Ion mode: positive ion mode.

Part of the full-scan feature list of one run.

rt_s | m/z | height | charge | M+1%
4 | 318.212 | 7.7e4 | - | -
5 | 301.117 | 6.8e4 | - | -
7 | 329.173 | 6.6e4 | - | -
7 | 336.228 | 9.8e4 | - | -
9 | 338.314 | 4.2e5 | - | -
9 | 301.117 | 8.8e4 | - | -
12 | 387.311 | 8.3e5 | - | -
12 | 367.376 | 6.2e5 | - | -
12 | 381.079 | 2.6e5 | - | -
12 | 384.319 | 2.4e5 | - | -
12 | 383.183 | 2.3e5 | - | -
12 | 373.295 | 2.2e5 | - | -
12 | 363.275 | 2.0e5 | - | -
12 | 375.323 | 1.7e5 | - | -
12 | 395.241 | 1.6e5 | - | -
12 | 361.235 | 1.4e5 | - | -
12 | 378.324 | 1.3e5 | - | -
12 | 390.969 | 1.2e5 | - | -
13 | 361.220 | 9.3e5 | - | -
13 | 360.362 | 7.2e5 | - | -
13 | 370.386 | 6.8e5 | - | -
13 | 365.157 | 4.3e5 | - | -
13 | 369.429 | 4.2e5 | - | -
13 | 390.276 | 2.6e5 | - | -
13 | 351.288 | 1.5e5 | - | -
13 | 371.278 | 1.4e5 | - | -
14 | 399.245 | 1.0e7 | - | -
14 | 398.295 | 7.4e5 | - | -
14 | 378.347 | 4.3e5 | - | -
14 | 386.296 | 4.3e5 | - | -
14 | 353.212 | 3.1e5 | - | -
14 | 394.346 | 2.2e5 | - | -
14 | 394.367 | 2.1e5 | - | -
14 | 360.151 | 1.8e5 | - | -
14 | 367.121 | 1.6e5 | - | -
14 | 359.184 | 1.1e5 | - | -
15 | 394.328 | 5.0e5 | - | -
15 | 374.994 | 2.0e5 | - | -
15 | 355.183 | 1.6e5 | - | -
15 | 365.194 | 1.4e5 | - | -
15 | 357.203 | 1.0e5 | - | -
15 | 369.300 | 4.9e5 | - | -
15 | 363.176 | 4.2e5 | - | -
15 | 351.251 | 3.5e5 | - | -
15 | 370.331 | 3.2e5 | - | -
15 | 365.136 | 2.9e5 | - | -
15 | 362.222 | 2.1e5 | - | -
15 | 386.399 | 2.0e5 | - | -
15 | 388.394 | 1.9e5 | - | -
15 | 390.322 | 1.5e5 | - | -
15 | 387.136 | 1.4e5 | - | -
15 | 367.065 | 1.3e5 | - | -
15 | 352.307 | 1.1e5 | - | -
16 | 355.152 | 7.4e5 | 1 | 19
16 | 383.331 | 3.4e5 | - | -
16 | 368.339 | 2.0e5 | - | -
16 | 391.361 | 1.9e5 | - | -
16 | 375.199 | 1.8e5 | - | -
16 | 363.288 | 1.7e5 | - | -
16 | 366.282 | 1.7e5 | - | -
16 | 359.285 | 1.6e5 | - | -
16 | 363.158 | 1.5e5 | - | -
16 | 374.281 | 1.5e5 | - | -
16 | 351.213 | 1.5e5 | - | -
17 | 381.264 | 3.1e6 | 1 | 17
17 | 353.236 | 2.2e6 | 1 | 13
17 | 396.280 | 2.1e6 | - | -
17 | 381.246 | 4.9e5 | - | -
17 | 392.291 | 4.7e5 | - | -
17 | 381.356 | 4.6e5 | - | -
17 | 371.314 | 4.1e5 | - | -
17 | 363.332 | 3.4e5 | - | -
17 | 378.296 | 3.1e5 | - | -
17 | 380.313 | 2.8e5 | - | -
17 | 388.254 | 2.7e5 | - | -
17 | 375.274 | 1.8e5 | - | -
17 | 384.207 | 1.6e5 | - | -
17 | 366.976 | 1.4e5 | - | -
17 | 356.069 | 1.3e5 | - | -
17 | 360.286 | 1.2e5 | - | -
17 | 382.258 | 1.0e5 | - | -
17 | 367.246 | 1.1e6 | 1 | 25
17 | 399.271 | 8.5e5 | - | -
17 | 389.251 | 5.5e5 | - | -
17 | 369.263 | 4.4e5 | - | -
17 | 350.304 | 4.4e5 | - | -
17 | 353.320 | 4.0e5 | - | -
17 | 377.195 | 3.9e5 | - | -
17 | 391.301 | 2.8e5 | - | -
17 | 398.206 | 2.8e5 | - | -
17 | 387.180 | 2.7e5 | - | -
17 | 379.318 | 2.7e5 | - | -
17 | 374.327 | 2.1e5 | - | -
17 | 372.259 | 2.0e5 | - | -
17 | 360.840 | 2.0e5 | - | -
17 | 360.293 | 2.0e5 | - | -
17 | 351.193 | 1.6e5 | - | -
17 | 389.048 | 1.6e5 | - | -
17 | 397.308 | 1.5e5 | - | -
17 | 351.179 | 1.4e5 | - | -
18 | 358.308 | 4.0e6 | - | -
18 | 381.271 | 2.3e6 | - | -
18 | 397.328 | 3.6e5 | - | -
18 | 375.173 | 3.0e5 | - | -
18 | 357.240 | 2.8e5 | - | -
18 | 395.312 | 2.8e5 | - | -
18 | 369.200 | 1.6e5 | - | -
19 | 376.297 | 4.5e6 | - | -
19 | 353.303 | 1.0e6 | - | -
19 | 380.350 | 6.3e5 | - | -
19 | 371.101 | 3.9e5 | - | -
19 | 373.246 | 3.1e5 | - | -
19 | 364.259 | 2.8e5 | - | -
19 | 372.286 | 1.9e5 | - | -
19 | 353.341 | 1.6e5 | - | -
19 | 385.234 | 1.4e5 | - | -
19 | 387.275 | 1.4e5 | - | -
19 | 384.219 | 1.3e5 | - | -
20 | 359.346 | 2.6e5 | - | -
20 | 361.365 | 2.2e5 | - | -
20 | 362.958 | 1.7e5 | - | -
20 | 355.319 | 1.6e5 | - | -
20 | 395.331 | 1.4e5 | - | -
20 | 350.186 | 1.1e5 | - | -
20 | 371.237 | 1.3e6 | - | -
20 | 381.338 | 1.1e6 | - | -
20 | 360.374 | 6.2e5 | - | -
20 | 387.347 | 4.0e5 | - | -
20 | 352.357 | 3.2e5 | - | -
20 | 367.208 | 2.6e5 | - | -
20 | 371.162 | 2.0e5 | - | -
20 | 391.245 | 1.4e5 | - | -
20 | 365.229 | 1.3e5 | - | -
20 | 384.145 | 1.3e5 | - | -
21 | 376.318 | 5.3e6 | - | -
21 | 398.275 | 3.3e6 | - | -
21 | 369.383 | 2.3e6 | - | -
21 | 392.313 | 2.1e6 | 1 | 16
21 | 388.355 | 1.7e6 | - | -
21 | 380.286 | 1.4e6 | - | -
21 | 369.337 | 9.4e5 | - | -
21 | 358.228 | 7.0e5 | - | -
21 | 365.265 | 5.1e5 | - | -
21 | 393.314 | 3.3e5 | - | -
21 | 369.123 | 2.2e5 | - | -
21 | 386.907 | 2.0e5 | - | -
21 | 379.299 | 2.0e5 | - | -
21 | 379.354 | 1.8e5 | - | -
21 | 354.372 | 1.8e5 | - | -
21 | 386.276 | 1.4e5 | - | -
21 | 359.218 | 1.1e5 | - | -
29 | 409.311 | 6.1e4 | - | -
29 | 404.311 | 6.0e4 | 1 | 24
30 | 425.215 | 4.4e5 | - | -
30 | 442.301 | 1.7e5 | 1 | 21
30 | 404.281 | 1.4e5 | - | -
30 | 419.275 | 7.7e4 | 1 | 34
30 | 413.286 | 7.1e4 | - | -
30 | 400.274 | 6.3e4 | - | -
30 | 407.225 | 6.0e4 | - | -
31 | 414.269 | 3.7e5 | - | -
31 | 437.360 | 1.2e5 | - | -
31 | 430.322 | 8.6e4 | 1 | 18
39 | 466.534 | 4.4e5 | - | -
39 | 464.451 | 8.0e4 | - | -
39 | 470.333 | 7.4e4 | - | -
40 | 495.265 | 6.8e5 | 1 | 32
40 | 474.321 | 6.2e5 | - | -
40 | 478.865 | 4.6e5 | 1 | 19
40 | 457.271 | 2.6e5 | - | -
40 | 485.359 | 2.2e5 | - | -
40 | 469.386 | 2.2e5 | - | -
40 | 481.365 | 2.1e5 | 1 | 42
40 | 451.340 | 2.0e5 | - | -
40 | 468.389 | 1.6e5 | - | -
40 | 451.232 | 1.5e5 | - | -
40 | 476.302 | 1.3e5 | - | -
40 | 461.208 | 1.1e5 | - | -
40 | 476.870 | 1.1e5 | 1 | 15
40 | 481.262 | 8.0e4 | - | -
40 | 485.198 | 7.6e4 | - | -
40 | 497.237 | 6.7e4 | - | -
40 | 451.361 | 6.5e4 | - | -
40 | 493.349 | 6.1e4 | - | -
40 | 471.405 | 6.0e4 | - | -
41 | 495.300 | 6.2e5 | 1 | 29
41 | 487.231 | 3.6e5 | - | -
41 | 467.409 | 3.3e5 | 1 | 35
41 | 495.440 | 2.0e5 | 1 | 31
41 | 471.237 | 2.0e5 | - | -
41 | 460.307 | 1.6e5 | - | -
41 | 487.333 | 1.2e5 | 1 | 36
41 | 488.301 | 1.1e5 | - | -
41 | 498.239 | 1.1e5 | 1 | 29
41 | 469.207 | 9.6e4 | 1 | 23
41 | 483.255 | 6.2e4 | 1 | 36
43 | 522.560 | 2.8e5 | - | -
43 | 515.813 | 1.4e5 | - | -
43 | 524.307 | 1.2e5 | - | -
43 | 533.385 | 1.2e5 | - | -
